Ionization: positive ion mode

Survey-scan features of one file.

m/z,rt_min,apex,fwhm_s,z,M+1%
146.980,15.42,2.9e1,3,-,-
608.611,15.42,2.5e1,10,-,-
102.126,15.42,1.7e1,3,-,-
546.513,15.42,1.5e1,6,-,-
715.210,15.42,1.4e1,4,-,-
383.286,15.42,1.0e1,4,-,-
521.503,15.42,9.1e0,6,-,-
578.565,15.43,3.0e1,5,-,-
596.605,15.43,2.7e1,4,-,-
117.962,15.43,1.5e1,3,-,-
682.660,15.43,1.0e1,7,-,-
564.552,15.44,3.7e1,4,-,-
537.524,15.44,1.6e1,3,-,-
586.536,15.44,1.4e1,7,-,-
702.688,15.44,1.1e1,4,-,-
274.900,15.44,9.1e0,6,-,-
502.436,15.44,8.1e0,5,-,-
551.526,15.45,2.0e1,5,-,-
539.554,15.45,1.8e1,3,-,-
553.551,15.45,1.6e1,6,-,-
616.579,15.46,2.1e1,5,-,-
498.503,15.46,1.8e1,7,-,-
137.965,15.46,1.1e1,14,-,-
637.294,15.46,8.1e0,7,-,-
575.535,15.47,1.7e1,4,-,-
513.504,15.47,5.1e0,5,-,-
453.791,15.47,2.7e1,10,-,-
582.595,15.47,2.6e1,4,-,-
500.536,15.47,9.1e0,2,-,-
172.986,15.47,7.1e0,5,-,-
550.542,15.48,3.4e1,6,-,-
592.587,15.48,2.8e1,5,-,-
565.551,15.48,2.0e1,4,-,-
273.163,15.48,1.6e1,7,-,-
612.578,15.48,1.4e1,3,-,-
600.546,15.48,1.3e1,5,-,-
112.967,15.48,8.1e0,5,-,-
338.341,15.49,3.5e1,2,-,-
606.596,15.49,3.2e1,7,-,-
508.489,15.49,2.4e1,5,-,-
715.188,15.49,2.1e1,3,-,-
117.965,15.49,1.4e1,7,-,-
217.108,15.49,8.1e0,2,-,-
356.831,15.49,8.1e0,8,-,-
536.528,15.50,3.4e1,5,-,-
158.968,15.50,2.5e1,3,-,-
514.545,15.50,1.1e1,5,-,-
102.509,15.50,1.0e1,9,-,-
240.886,15.50,9.1e0,7,-,-
540.542,15.51,2.5e1,4,-,-
686.640,15.51,1.1e1,5,-,-
109.521,15.51,9.8e0,18,-,-
659.590,15.51,9.4e0,5,-,-
166.991,15.51,5.1e0,4,-,-
524.513,15.52,2.9e1,7,-,-
594.590,15.52,2.7e1,3,-,-
591.565,15.52,2.2e1,4,-,-
647.646,15.52,1.6e1,7,-,-
138.978,15.53,3.0e1,3,-,-
541.555,15.53,1.2e1,4,-,-
224.989,15.53,1.1e1,4,-,-
145.959,15.53,3.4e1,8,-,-
101.010,15.53,3.2e1,6,-,-
524.522,15.53,2.8e1,9,-,-
568.577,15.53,2.5e1,3,-,-
183.962,15.53,1.7e1,5,-,-
637.642,15.53,1.5e1,7,-,-
137.971,15.53,1.2e1,6,-,-
625.538,15.53,6.6e0,4,-,-
592.577,15.54,3.3e1,4,-,-
622.625,15.54,2.6e1,4,-,-
662.660,15.54,2.5e1,6,-,-
644.614,15.54,1.7e1,4,-,-
635.641,15.54,1.6e1,6,-,-
671.626,15.54,7.1e0,5,-,-
576.547,15.55,3.0e1,8,-,-
165.994,15.55,2.9e1,3,-,-
618.591,15.55,2.7e1,5,-,-
616.581,15.55,2.5e1,3,-,-
560.519,15.55,2.2e1,4,-,-
567.569,15.55,1.7e1,12,-,-
167.991,15.55,1.3e1,4,-,-
147.940,15.55,1.2e1,4,-,-
142.992,15.56,3.3e1,18,-,-
574.525,15.56,2.5e1,11,-,-
674.656,15.56,2.1e1,8,-,-
603.561,15.56,1.9e1,4,-,-
497.495,15.56,1.3e1,2,-,-
111.975,15.56,8.8e0,6,-,-
588.548,15.57,2.0e1,4,-,-
114.016,15.57,1.7e1,4,-,-
678.691,15.57,1.6e1,6,-,-
597.615,15.57,1.4e1,4,-,-
663.664,15.57,1.3e1,5,-,-
572.528,15.57,1.0e1,6,-,-
101.969,15.57,9.3e0,5,-,-
544.483,15.58,1.4e1,6,-,-
136.022,15.58,1.0e1,6,-,-
105.956,15.58,9.9e0,4,-,-
506.464,15.58,2.1e1,10,-,-
110.020,15.58,2.1e1,14,-,-
608.617,15.59,3.5e1,7,-,-
672.638,15.59,1.7e1,5,-,-
185.118,15.59,5.1e0,5,-,-
536.519,15.60,2.8e1,4,-,-
591.572,15.60,2.0e1,7,-,-
494.825,15.60,1.1e1,3,-,-
442.442,15.60,5.1e0,4,-,-
620.614,15.61,3.6e1,8,-,-
648.647,15.61,3.0e1,9,-,-
526.543,15.61,3.0e1,6,-,-
602.557,15.61,2.1e1,6,-,-
684.633,15.61,1.2e1,7,-,-
100.957,15.62,1.8e1,2,-,-
715.183,15.62,1.6e1,4,-,-
558.522,15.62,1.0e1,6,-,-
247.881,15.62,8.6e0,5,-,-
169.989,15.62,5.8e0,5,-,-
606.589,15.63,3.0e1,3,-,-
534.508,15.63,2.6e1,16,-,-
496.502,15.63,1.5e1,4,-,-
601.553,15.63,1.4e1,5,-,-
704.713,15.63,1.0e1,5,-,-
524.532,15.64,2.9e1,4,-,-
927.246,15.64,1.8e1,5,-,-
102.090,15.64,1.3e1,4,-,-
115.967,15.64,3.1e1,4,-,-
562.528,15.64,2.6e1,5,-,-
256.912,15.64,1.1e1,6,-,-
413.270,15.64,1.1e1,4,-,-
125.975,15.64,9.1e0,3,-,-
102.504,15.64,7.8e0,3,-,-
604.583,15.65,3.4e1,10,-,-
676.672,15.65,1.9e1,4,-,-
511.507,15.65,1.5e1,4,-,-
167.991,15.65,1.5e1,6,-,-
385.361,15.65,1.5e1,4,-,-
538.546,15.66,3.3e1,4,-,-
644.605,15.66,2.0e1,4,-,-
649.659,15.66,1.5e1,6,-,-
686.645,15.66,1.5e1,5,-,-
113.515,15.66,1.0e1,8,-,-
282.907,15.66,7.1e0,4,-,-
563.541,15.67,2.3e1,4,-,-
525.520,15.67,2.0e1,10,-,-
114.016,15.67,1.7e1,8,-,-
566.577,15.68,3.6e1,3,-,-
526.528,15.68,3.0e1,9,1,47
508.493,15.68,1.8e1,6,-,-
642.607,15.68,1.6e1,2,-,-
533.469,15.68,1.6e1,4,-,-
183.967,15.68,1.3e1,5,-,-
111.684,15.68,4.1e0,4,-,-
576.538,15.69,3.3e1,5,-,-
632.624,15.69,2.4e1,4,-,-
633.608,15.69,1.8e1,4,-,-
637.306,15.69,8.1e0,6,-,-
149.015,15.69,7.4e0,5,-,-
590.565,15.70,3.3e1,6,-,-
576.551,15.70,3.2e1,7,-,-
650.655,15.70,2.7e1,5,-,-
595.605,15.70,1.7e1,8,-,-
609.611,15.70,1.6e1,4,-,-
665.677,15.70,1.2e1,5,-,-
706.726,15.70,1.0e1,5,-,-
145.963,15.71,3.2e1,4,-,-
636.642,15.71,2.2e1,4,-,-
842.533,15.71,2.1e1,3,-,-
539.562,15.71,1.4e1,4,-,-
643.601,15.71,1.1e1,5,-,-
928.244,15.71,1.0e1,3,-,-
587.532,15.72,1.0e1,5,-,-
124.099,15.72,7.1e0,7,-,-
588.564,15.73,3.1e1,6,-,-
165.994,15.73,2.1e1,5,-,-
661.653,15.73,1.6e1,7,-,-
542.584,15.73,1.5e1,4,-,-
601.587,15.73,9.1e0,4,-,-
147.944,15.73,7.9e0,5,-,-
224.988,15.73,7.1e0,4,-,-
650.670,15.74,1.9e1,3,-,-
666.671,15.75,2.0e1,3,-,-
512.513,15.75,1.7e1,3,-,-
524.511,15.75,3.1e1,6,-,-
602.572,15.75,2.4e1,4,-,-
145.956,15.76,2.7e1,5,-,-
565.542,15.76,2.3e1,8,-,-
660.630,15.76,1.9e1,3,-,-
182.193,15.76,1.8e1,4,-,-
102.509,15.76,1.2e1,9,-,-
517.461,15.76,9.1e0,4,-,-
245.881,15.77,3.2e1,11,-,-
522.503,15.77,2.7e1,4,-,-
539.534,15.77,1.7e1,3,-,-
561.521,15.77,1.5e1,9,-,-
105.955,15.77,1.0e1,5,-,-
618.597,15.78,3.2e1,8,-,-
397.211,15.78,2.6e1,4,-,-
413.255,15.78,2.0e1,6,-,-
603.540,15.78,1.8e1,4,-,-
